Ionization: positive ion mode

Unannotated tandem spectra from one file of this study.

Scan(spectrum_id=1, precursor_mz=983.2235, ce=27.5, peak_mz=[168.0056, 183.0291, 278.0576, 279.0652, 286.0472, 301.0709, 324.0631, 325.0711, 326.0786, 339.0867, 365.0656, 478.0894, 493.1133, 521.1084], rel=[5, 12, 7, 4, 11, 12, 5, 5, 4, 9, 6, 5, 9, 100])

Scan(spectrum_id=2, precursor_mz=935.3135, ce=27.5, peak_mz=[327.0495, 427.1972, 471.1849, 497.1983, 498.2131, 529.2269, 531.2433, 557.2197, 617.2426, 769.2719, 857.2835, 885.2701, 917.3032, 935.3141], rel=[5, 2, 3, 3, 2, 2, 2, 16, 4, 3, 14, 3, 57, 100])

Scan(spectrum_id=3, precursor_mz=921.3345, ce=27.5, peak_mz=[429.2104, 445.2013, 459.2153, 460.2259, 485.2350, 487.2121, 492.2527, 505.2228, 520.2471, 545.2554, 573.2496, 574.2579, 605.2762, 606.2830], rel=[11, 18, 10, 43, 10, 24, 11, 12, 31, 62, 12, 66, 100, 11])

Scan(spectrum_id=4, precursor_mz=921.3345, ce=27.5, peak_mz=[429.2091, 445.2013, 459.2163, 460.2263, 461.2341, 487.2110, 492.2523, 505.2228, 520.2474, 545.2554, 573.2505, 574.2579, 605.2764, 606.2839], rel=[11, 16, 11, 36, 8, 22, 10, 12, 32, 53, 11, 69, 100, 12])

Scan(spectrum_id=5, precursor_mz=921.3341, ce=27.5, peak_mz=[405.2073, 421.2390, 476.2606, 503.2427, 535.2775, 545.2568, 577.2211, 592.2473, 593.2541, 619.2352, 679.2923, 705.2652, 861.3120, 921.3342], rel=[3, 4, 3, 4, 3, 7, 3, 6, 5, 3, 6, 3, 11, 100])

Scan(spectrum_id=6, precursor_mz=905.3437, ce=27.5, peak_mz=[107.0860, 109.0288, 121.1015, 127.0392, 177.1639, 285.0393, 286.0472, 301.0707], rel=[2, 3, 4, 3, 3, 3, 45, 100])

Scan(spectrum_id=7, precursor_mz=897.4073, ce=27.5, peak_mz=[445.2042, 459.2172, 460.2256, 461.2340, 473.2349, 474.2430, 519.2341, 533.2545, 547.2708, 561.2859, 606.2845, 607.2923, 620.3003, 897.4073], rel=[4, 21, 7, 5, 11, 5, 6, 6, 22, 5, 4, 5, 4, 100])

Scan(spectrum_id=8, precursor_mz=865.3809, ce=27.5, peak_mz=[443.1808, 444.1856, 445.1925, 459.2167, 460.2257, 473.2343, 474.2424, 519.2345, 533.2541, 547.2710, 561.2870, 607.2916, 620.3000, 865.3810], rel=[4, 3, 5, 23, 10, 17, 8, 7, 8, 24, 5, 4, 6, 100])

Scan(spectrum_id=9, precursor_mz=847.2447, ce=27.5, peak_mz=[167.0704, 201.0547, 213.0548, 231.0650, 285.0394, 286.0472, 292.0729, 301.0707, 303.0653, 320.0682, 335.0914, 355.1177, 367.1178, 385.1282], rel=[18, 28, 12, 7, 8, 80, 5, 100, 9, 7, 19, 35, 42, 6])

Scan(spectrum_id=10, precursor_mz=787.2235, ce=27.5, peak_mz=[91.0548, 119.0495, 133.0286, 137.0599, 147.0441, 149.0599, 150.0678, 175.0392, 201.0548, 285.0392, 286.0473, 301.0707, 325.1071, 469.1503], rel=[5, 6, 27, 5, 5, 14, 5, 19, 6, 7, 74, 100, 22, 4])

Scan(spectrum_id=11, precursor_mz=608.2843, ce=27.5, peak_mz=[97.0291, 136.0620, 348.0707], rel=[4, 100, 32])

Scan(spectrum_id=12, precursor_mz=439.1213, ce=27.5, peak_mz=[66.9203, 100.0763, 112.8961, 133.0345, 143.0186, 146.0819, 184.9064, 213.8484, 283.1641, 319.0905, 379.1118, 397.1180, 423.3977, 439.1233], rel=[1, 1, 2, 1, 1, 1, 1, 1, 1, 1, 1, 2, 1, 100])

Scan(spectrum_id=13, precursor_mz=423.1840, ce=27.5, peak_mz=[69.5790, 72.0814, 261.1310, 423.1838], rel=[2, 1, 10, 100])

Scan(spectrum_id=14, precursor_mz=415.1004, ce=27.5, peak_mz=[71.5082, 75.3134, 76.5120, 94.8469, 415.1001], rel=[4, 2, 3, 3, 100])

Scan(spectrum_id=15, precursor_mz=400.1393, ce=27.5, peak_mz=[238.0863, 252.1022, 253.1099, 254.1137, 400.1403], rel=[19, 15, 100, 2, 12])

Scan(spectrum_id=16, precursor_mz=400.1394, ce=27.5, peak_mz=[238.0863, 252.1022, 253.1099, 254.1137, 400.1394], rel=[20, 14, 100, 2, 12])

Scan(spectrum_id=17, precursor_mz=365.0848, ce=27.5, peak_mz=[56.9657, 84.9601, 98.9760, 110.9753, 116.9863, 143.0016, 219.0173, 233.0346, 237.0284, 251.0444, 269.0551, 305.1083, 333.0508, 365.0839], rel=[3, 3, 16, 5, 4, 3, 6, 5, 7, 24, 5, 14, 4, 100])

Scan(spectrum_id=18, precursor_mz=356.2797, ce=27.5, peak_mz=[52.1022, 52.3934, 71.2533, 83.1533, 97.0290, 115.5128, 292.8580], rel=[59, 65, 100, 56, 60, 56, 79])

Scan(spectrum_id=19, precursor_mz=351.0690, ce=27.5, peak_mz=[71.1552, 85.1218, 103.9939, 201.3083, 201.7472, 209.5710, 351.0692], rel=[6, 3, 3, 3, 4, 3, 100])

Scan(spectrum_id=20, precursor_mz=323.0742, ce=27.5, peak_mz=[71.0296, 71.0331, 94.9328, 143.0191, 323.0741], rel=[5, 2, 2, 2, 100])

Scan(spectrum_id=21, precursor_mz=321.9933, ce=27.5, peak_mz=[158.9993, 177.0096, 182.9985, 201.0095, 219.0202, 238.9558, 242.0361, 256.9664, 280.9657, 298.9770, 321.9930], rel=[2, 9, 3, 11, 100, 3, 5, 7, 2, 40, 5])

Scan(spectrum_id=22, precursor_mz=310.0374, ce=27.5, peak_mz=[101.0090, 119.0193, 177.0095, 179.0071, 180.0084, 218.0123, 219.0202, 221.0180, 222.0192, 246.0192, 263.0289, 264.0047, 264.0307, 282.0155], rel=[4, 4, 6, 4, 5, 6, 5, 7, 12, 11, 27, 19, 100, 4])

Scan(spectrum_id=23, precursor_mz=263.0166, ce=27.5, peak_mz=[54.7180, 68.8884, 70.5513, 72.2390, 83.3607, 105.6648, 134.7334, 155.2850, 161.0299, 263.0168], rel=[9, 10, 33, 9, 10, 10, 11, 11, 20, 100])

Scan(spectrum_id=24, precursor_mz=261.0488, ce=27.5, peak_mz=[71.5059, 78.8001, 131.4734, 169.2654, 171.7833, 193.2546, 207.6028, 236.7043, 242.2726, 261.0486], rel=[3, 3, 3, 3, 3, 3, 2, 3, 3, 100])

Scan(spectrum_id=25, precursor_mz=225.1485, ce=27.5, peak_mz=[55.0552, 67.0551, 79.0550, 81.0707, 91.0549, 93.0705, 95.0862, 105.0704, 107.0858, 119.0857, 147.1169, 171.1167, 207.1379, 225.1473], rel=[29, 53, 82, 52, 65, 98, 30, 50, 30, 32, 53, 35, 33, 100])

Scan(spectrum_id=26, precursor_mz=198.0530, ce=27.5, peak_mz=[68.0141, 70.0660, 153.9712, 198.0531], rel=[1, 4, 1, 100])

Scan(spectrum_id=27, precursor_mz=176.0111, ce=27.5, peak_mz=[132.0213, 176.0111], rel=[100, 29])
